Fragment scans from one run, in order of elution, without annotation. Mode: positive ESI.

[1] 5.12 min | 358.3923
{358.3879:100, 341.3607:3, 341.0938:7, 340.3826:56, 338.3766:3, 272.2943:10, 256.2995:11, 254.2835:7}

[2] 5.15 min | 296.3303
{296.3311:38, 279.1591:14, 205.0863:13, 149.0231:100}

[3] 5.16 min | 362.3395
{362.3415:100, 345.3000:9, 345.2675:15, 345.2439:3, 345.2138:2, 327.2967:8, 327.2531:18, 327.2207:2, 327.1812:3, 320.3378:15, 320.3195:12, 309.2410:16, 302.1465:3, 301.1464:3, 295.2322:2, 277.2260:3, 253.2062:2, 199.1342:2, 165.0804:1, 164.0764:2, 136.0717:2, 95.0819:2}

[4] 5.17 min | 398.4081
{381.3771:4, 380.4234:100, 380.3849:7, 342.3316:13, 340.3591:4, 298.3168:5, 59.0634:6}

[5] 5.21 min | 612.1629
{612.1618:73, 595.1368:25, 373.0810:7, 355.0692:67, 299.0610:9, 297.0822:58, 281.0504:100, 266.9988:6, 223.0623:20, 207.0307:13}

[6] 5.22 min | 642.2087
{642.2099:100, 625.4785:4, 625.4338:8, 625.4067:17, 624.4640:5, 593.1594:17, 456.1966:12, 445.1160:24, 429.1192:3, 429.0810:8, 400.9875:11, 371.1211:11, 371.0978:25, 355.0699:60, 341.0177:7, 303.1459:2, 297.0896:5, 297.0760:3, 281.0549:10, 266.9999:9, 237.0862:6, 237.0730:4}

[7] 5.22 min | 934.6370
{934.6417:100, 899.6088:1, 861.5554:2, 843.5485:1, 805.4896:6, 787.5016:1, 787.4700:1, 749.4277:18, 731.4156:9, 693.3651:12, 675.3467:5, 639.4326:2, 637.3046:8, 619.2921:3, 583.3607:2, 581.2369:5, 563.2247:3, 527.3016:9, 471.2376:5, 415.1746:4}

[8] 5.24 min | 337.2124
{337.2130:58, 279.0923:5, 59.0625:100}

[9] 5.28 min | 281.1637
{281.1651:24, 265.0200:8, 207.0907:20, 206.0907:7, 205.0854:5, 151.0283:100, 150.0266:86, 149.0232:62, 123.0345:5, 121.0279:5}

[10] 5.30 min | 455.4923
{455.4965:41, 414.2685:30, 413.2657:5, 368.3896:100, 284.2940:4, 88.1125:22}

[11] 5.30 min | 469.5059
{467.8507:4, 452.4464:27, 452.3913:7, 452.3722:15, 452.3458:6, 451.4776:16, 451.4157:12, 434.4154:13, 411.3985:9, 382.4144:33, 368.3871:100, 353.2734:62, 341.3689:5, 339.3912:15, 329.1813:5, 312.3638:10, 188.0189:4, 102.1264:39, 59.0604:5}

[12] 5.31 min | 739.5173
{739.5167:100, 722.5110:1, 680.4433:21, 566.0612:1, 556.4458:2, 550.5085:4, 550.4846:10, 549.4829:3, 413.2713:3, 341.3624:1, 340.3995:1, 313.3604:2, 312.3647:4}

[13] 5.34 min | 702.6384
{702.6287:13, 312.3621:100, 184.0727:16}

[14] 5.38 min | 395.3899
{378.3099:5, 378.2838:41, 377.3643:100, 359.3771:4, 325.3558:13, 321.1649:17, 312.3366:4, 296.3186:4, 283.3231:48, 283.3099:12, 282.3236:16, 150.0246:13, 117.1041:5, 95.0868:11, 88.1128:7}

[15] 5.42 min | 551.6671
{551.6595:100, 533.5618:5, 533.5227:5, 495.4431:20, 493.4655:20, 493.4471:10, 313.3656:59, 312.3764:8, 312.3594:62, 161.1201:6, 161.1058:6, 88.1121:4, 59.0643:30}

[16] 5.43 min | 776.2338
{776.2324:100, 741.1959:38, 519.1389:14, 503.1078:38, 445.1204:53, 429.0891:50, 415.0365:8, 389.1123:7, 371.1014:89, 355.0701:76, 341.0183:33, 297.0815:15, 281.0510:40, 266.9986:15, 223.0629:15, 207.0314:5}

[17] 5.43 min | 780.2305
{780.2314:100, 745.1930:18, 507.1054:5, 505.1060:6, 449.1181:6, 448.1192:5, 447.1178:10, 433.0857:5, 431.0884:9, 375.0999:6, 374.0985:6, 373.0987:17, 372.1026:7, 371.1017:6, 359.0669:6, 358.0684:7, 357.0684:16, 356.0686:7, 355.0696:7, 343.0176:6, 283.0479:8, 281.0518:5}

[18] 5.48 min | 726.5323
{667.4791:7, 667.4353:100, 665.2675:7, 564.5399:24, 546.5537:17, 546.5229:53, 543.4359:97, 537.4848:22, 534.5126:9, 521.4581:8, 521.4382:8, 369.3685:24, 368.3625:8, 368.3456:10, 336.3246:11, 312.3625:32, 308.2966:56, 306.2788:48, 282.2844:8, 264.2667:22, 252.2655:8, 146.9825:15}

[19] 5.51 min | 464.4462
{464.4399:100, 447.4220:13, 447.3533:42, 447.1277:7, 431.0846:6, 429.3968:7, 429.3682:19, 407.4161:4, 406.3971:4, 307.1955:3, 289.1775:3, 282.2842:5, 264.2667:31, 252.2718:3, 167.0350:6, 166.0958:3, 165.0874:4, 149.0247:20, 111.0901:11, 88.1169:3, 85.1051:3, 74.0977:13}

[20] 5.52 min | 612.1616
{612.1653:100, 595.1415:35, 505.0894:6, 373.0854:11, 371.1103:8, 371.0930:7, 355.0701:74, 299.0471:7, 297.0804:41, 283.0431:4, 281.0513:63, 266.9925:6, 223.0630:24, 207.0303:14, 73.0469:4}

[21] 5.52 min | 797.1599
{797.1627:100, 741.5500:1, 741.5308:1, 712.5569:1, 625.5232:9, 624.5406:1, 624.5150:4, 624.4913:4, 623.5068:4, 623.4930:2, 535.9597:2, 461.2029:1, 443.4286:1, 413.2632:1, 385.2636:2, 361.2725:2, 326.3837:1, 313.2738:1}

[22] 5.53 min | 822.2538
{822.2592:66, 637.5187:100, 469.3503:5, 469.3314:9, 468.4209:6}

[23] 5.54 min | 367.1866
{322.3126:10, 255.2122:4, 159.1196:5, 145.1035:6, 89.1164:30, 88.1125:100}

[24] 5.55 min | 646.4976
{368.4315:15, 368.3522:100, 326.3439:12, 282.3145:21}

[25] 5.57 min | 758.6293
{758.6395:20, 715.4111:4, 699.4656:25, 617.4920:7, 617.4515:8, 575.4604:8, 573.5048:11, 573.4640:5, 405.3835:9, 376.3576:4, 368.4265:28, 368.3521:100, 354.3666:7, 326.3774:5, 326.3329:5, 313.2852:5, 312.3634:54, 308.3152:7, 282.3131:14, 184.0718:17}

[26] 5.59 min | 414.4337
{414.4288:77, 397.2857:4, 396.4010:6, 356.3759:10, 355.3791:100, 354.3715:66, 313.3648:7, 302.1401:6, 88.1117:7, 60.0661:9, 59.0618:30}

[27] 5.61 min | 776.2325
{776.2341:100, 741.1950:14, 591.5280:2, 590.5325:1, 519.1367:5, 503.1078:11, 445.1221:16, 429.0905:14, 415.0332:3, 389.1129:2, 371.1024:29, 355.0705:27, 341.0178:12, 297.0807:6, 281.0518:11, 266.9998:4, 223.0649:4, 207.0334:2}

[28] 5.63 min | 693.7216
{676.5349:7, 578.5158:7, 550.4861:13, 382.4084:10, 368.3914:7, 368.3503:5, 354.3723:100, 312.3622:7, 282.2817:9, 185.0754:8, 184.0725:36}

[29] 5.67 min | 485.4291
{467.4319:12, 371.3731:21, 256.2620:13, 229.1184:8, 202.1331:11, 132.1381:90, 118.1262:13, 59.0639:100}

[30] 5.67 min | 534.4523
{534.4493:100, 517.3760:6, 517.3498:5, 517.3331:8, 516.5079:12, 476.4143:14, 476.3120:12, 475.3519:3, 475.3000:21, 475.2790:2, 439.1346:7, 419.2490:3, 419.2393:6, 419.2271:7, 367.3535:6, 363.1791:9, 363.1581:6, 357.1878:4, 307.1056:13, 256.2982:4, 239.1355:2, 88.1120:33}

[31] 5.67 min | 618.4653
{618.4658:100, 562.4030:13, 340.3946:1, 88.1131:19}

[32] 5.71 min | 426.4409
{409.4015:18, 408.4484:6, 380.3867:7, 370.3671:100, 368.3840:8, 366.3654:10, 352.3641:10, 326.3545:5, 310.3458:5, 308.3420:5, 298.3513:7, 298.3170:5, 282.3162:35, 59.0634:25}

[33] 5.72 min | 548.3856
{548.3910:11, 531.4094:53, 490.4269:48, 475.2972:100, 472.4151:90, 419.2350:38, 363.1719:35, 324.3264:6, 307.1163:8, 307.1014:6, 282.3152:23, 270.3129:5, 264.2662:4}

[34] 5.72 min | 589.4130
{587.5866:14, 572.2762:5, 533.3544:57, 531.4146:25, 298.3412:7, 59.0631:100}

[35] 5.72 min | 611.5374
{611.5389:100, 555.3026:24, 499.2449:37, 443.1790:11, 387.1228:5, 356.0655:4, 299.3521:19, 298.3450:20}

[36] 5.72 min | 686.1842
{686.1842:100, 447.0800:3, 445.1357:4, 445.1212:6, 429.1115:4, 429.0845:8, 391.2863:11, 373.0826:3, 371.1016:50, 355.0692:57, 341.0162:8, 298.3470:4, 297.0788:6, 281.0486:13, 279.1528:5, 266.9974:12, 223.0598:6, 167.0325:2, 149.0244:3}

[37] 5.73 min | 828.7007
{298.3471:100}

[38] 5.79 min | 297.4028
{280.1610:44, 206.0880:23, 205.0834:8, 150.0269:99, 149.0230:100, 122.0314:5, 121.0290:6}

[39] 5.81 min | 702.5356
{685.5915:5, 685.5601:10, 684.5663:14, 604.5366:5, 576.5383:7, 576.5135:4, 576.4943:28, 429.0775:5, 318.3268:9, 312.3631:75, 308.2931:100, 299.3525:7, 298.3478:13, 282.2785:88, 280.2592:27, 184.0724:59}

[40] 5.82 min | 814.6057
{756.5535:100, 673.5089:17, 629.5402:12, 184.0721:13}

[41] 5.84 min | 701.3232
{575.5050:100, 184.0736:26}

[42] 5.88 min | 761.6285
{703.5758:100, 620.5397:4, 576.5123:5, 184.0729:34}

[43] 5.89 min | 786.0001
{725.5438:9, 644.5128:4, 601.5208:100, 601.4883:8, 600.4937:7, 577.5216:17, 488.4506:9, 395.4533:5, 298.3520:28, 262.0590:5, 186.0750:24, 185.0776:32, 184.0744:81, 125.0000:5}

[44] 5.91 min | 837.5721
{652.5389:100, 651.5325:12}

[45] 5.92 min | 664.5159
{664.5193:100, 647.4859:91, 552.3146:4, 549.4955:10, 549.4714:5, 496.2714:6, 365.2360:77, 298.3482:4}

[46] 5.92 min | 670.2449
{670.2432:100, 611.3706:4, 593.1616:38, 445.1249:4, 429.0979:5, 371.0995:22, 355.0704:83, 341.0080:7, 307.2246:6, 297.0880:3, 281.0499:16, 266.9973:13, 221.0820:9, 207.0298:5, 59.0656:4}

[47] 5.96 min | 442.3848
{442.3901:100, 425.4030:6, 425.2706:1, 424.4503:6, 424.4063:2, 407.2568:3, 393.3738:2, 366.3725:24, 298.3120:5, 296.3271:1, 282.3195:3, 280.2958:3, 142.1209:4, 117.0646:1}

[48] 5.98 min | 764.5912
{706.5384:41, 623.5029:100, 579.5272:8, 337.2744:13, 184.0733:6}

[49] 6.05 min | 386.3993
{386.4016:100, 369.3489:7, 368.3891:31, 368.3517:4, 300.3263:19, 284.3332:20, 282.3143:13, 58.0682:1}

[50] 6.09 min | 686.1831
{686.1809:100, 429.0901:15, 391.2809:3, 373.0810:3, 371.1007:31, 355.0701:55, 341.0175:4, 297.0826:9, 281.0503:23, 267.0000:6, 223.0623:10, 207.0331:4}

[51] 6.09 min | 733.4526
{731.2128:9, 185.0757:37, 184.0727:100, 124.9997:5}

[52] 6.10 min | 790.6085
{732.5538:100, 649.5201:7, 605.5419:52, 604.5344:11, 603.5327:6, 184.0734:14}

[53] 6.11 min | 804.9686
{746.4792:20, 745.4711:13, 732.5479:50, 717.5838:7, 689.6368:100, 689.5608:13, 621.4791:67, 619.5683:24, 617.5379:24, 605.5430:35, 599.5081:18, 524.2979:17, 413.2718:40, 298.3460:57, 184.0727:97}

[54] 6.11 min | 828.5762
{769.4788:100, 645.4869:87, 623.5034:9}

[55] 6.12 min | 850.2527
{850.2505:100, 815.2143:36, 577.1249:7, 519.1377:9, 503.1075:13, 445.1195:43, 429.0885:35, 415.0366:4, 371.1011:66, 355.0698:79, 341.0177:24, 297.0819:9, 281.0508:22, 266.9987:11, 223.0634:8, 221.0835:3, 207.0309:3}

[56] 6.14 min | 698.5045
{698.5109:100, 681.4704:49, 557.4970:15, 547.3879:4, 388.2591:13, 339.2919:5, 311.2581:19, 309.2444:2, 119.0852:7}

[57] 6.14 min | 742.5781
{742.5740:100, 724.5786:18, 683.5252:2, 683.4997:1, 627.5397:3, 603.5498:1, 601.5085:21, 600.5040:3, 600.4797:1, 599.4872:3, 562.5202:7, 557.5150:2, 546.5419:1, 544.5110:6, 532.5070:1, 262.2578:4, 250.2575:2, 184.0731:9}

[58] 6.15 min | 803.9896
{784.5815:5, 783.5663:29, 782.5827:10, 782.5507:7, 758.5499:10, 745.4871:7, 745.4700:10, 718.5780:6, 623.5963:5, 621.5179:9, 621.4899:23, 619.5509:5, 618.5535:100, 617.5543:10, 604.5731:5, 604.5227:9, 413.2617:28, 408.4185:5, 339.2973:10, 184.0724:24}

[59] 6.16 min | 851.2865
{816.2155:70, 578.1247:9, 520.1405:9, 519.1404:6, 504.1073:18, 503.1091:9, 446.1219:45, 445.1201:41, 430.0902:35, 429.0893:33, 372.1030:60, 371.1021:70, 356.0714:76, 355.0707:100, 342.0187:20, 341.0185:27, 297.0829:10, 282.0511:14, 281.0515:28, 267.9989:6, 267.0001:14, 223.0633:10}

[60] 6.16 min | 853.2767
{818.2115:100, 448.1173:28, 447.1180:36, 446.1212:30, 445.1196:19, 432.0875:22, 431.0881:27, 430.0910:27, 429.0894:17, 374.1016:29, 373.0986:54, 372.1010:53, 371.1017:49, 358.0706:37, 357.0695:68, 356.0718:72, 355.0707:67, 343.0173:20, 342.0191:19, 341.0172:18, 282.0543:17, 281.0510:22}

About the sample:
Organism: Mus musculus
Sample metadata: time: 24 weeks of age; material: dorsal root ganglia; strain: C57BL/6; treatment: high-fat diet
Study: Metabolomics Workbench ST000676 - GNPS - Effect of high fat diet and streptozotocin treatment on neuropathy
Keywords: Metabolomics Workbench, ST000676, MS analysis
